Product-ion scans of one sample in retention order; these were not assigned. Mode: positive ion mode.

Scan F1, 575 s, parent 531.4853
Peak m/z: 90.977 158.962 202.972 226.893 226.950 251.050 282.248 326.900 346.780 370.344 464.988 465.238 529.544 531.487
Intensity: 39 93 30 17 174 23 25 20 25 24 20 19 20 1000

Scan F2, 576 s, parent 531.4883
Peak m/z: 90.975 108.985 119.958 158.965 184.886 190.901 226.952 227.956 302.827 309.169 362.921 529.374 529.419 531.486
Intensity: 28 14 15 58 36 17 274 29 17 14 35 45 25 1000

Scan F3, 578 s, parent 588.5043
Peak m/z: 82.943 90.975 149.134 179.038 195.979 218.921 226.954 252.880 263.960 352.899 382.849 471.339 585.444 588.511
Intensity: 226 252 208 245 239 264 415 239 220 573 214 233 239 1000

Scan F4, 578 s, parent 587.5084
Peak m/z: 90.975 149.049 190.900 204.934 216.922 226.951 247.967 319.207 331.262 352.794 376.440 495.549 531.508 585.737
Intensity: 353 269 370 244 260 1000 370 269 370 294 252 294 252 252

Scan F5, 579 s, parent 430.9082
Peak m/z: 90.976 158.966 184.889 201.010 226.953 237.985 290.226 318.908 342.041 349.225 362.925 364.984 429.251 429.288
Intensity: 275 343 188 96 1000 99 72 75 69 99 99 69 99 224

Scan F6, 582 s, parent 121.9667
Peak m/z: 105.072 120.083 121.967
Intensity: 115 66 1000

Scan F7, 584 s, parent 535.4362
Peak m/z: 236.240 252.267 264.269 265.271 282.281 520.505 521.510 535.429
Intensity: 38 90 1000 130 121 501 73 126

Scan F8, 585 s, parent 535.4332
Peak m/z: 236.238 252.268 264.270 265.273 282.279 502.497 520.509 521.514 535.434
Intensity: 46 96 1000 124 139 73 495 107 119

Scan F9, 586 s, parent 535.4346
Peak m/z: 236.239 252.268 264.269 265.274 282.280 502.501 520.510 521.511 535.437
Intensity: 79 68 1000 133 198 76 491 85 57

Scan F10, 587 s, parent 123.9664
Peak m/z: 83.059 84.045 107.063
Intensity: 815 815 1000

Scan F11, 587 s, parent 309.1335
Peak m/z: 90.976 125.020 153.122 171.012 174.065 193.082 221.223 246.758 258.981 289.107 307.140 309.131
Intensity: 194 64 60 104 127 77 64 107 97 80 53 1000

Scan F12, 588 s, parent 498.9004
Peak m/z: 90.976 140.073 153.917 158.965 192.904 201.051 226.953 290.825 320.841 331.213 341.191 362.924 432.941 496.531
Intensity: 222 96 68 293 74 99 1000 74 71 68 68 176 96 99

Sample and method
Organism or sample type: Homo sapiens
Instrument: impact
Time: day 2
Material: feces
Method: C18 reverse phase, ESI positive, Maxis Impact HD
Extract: ethanol-water (9:1)
Clinical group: healthy
Study: Malawi Legume Study
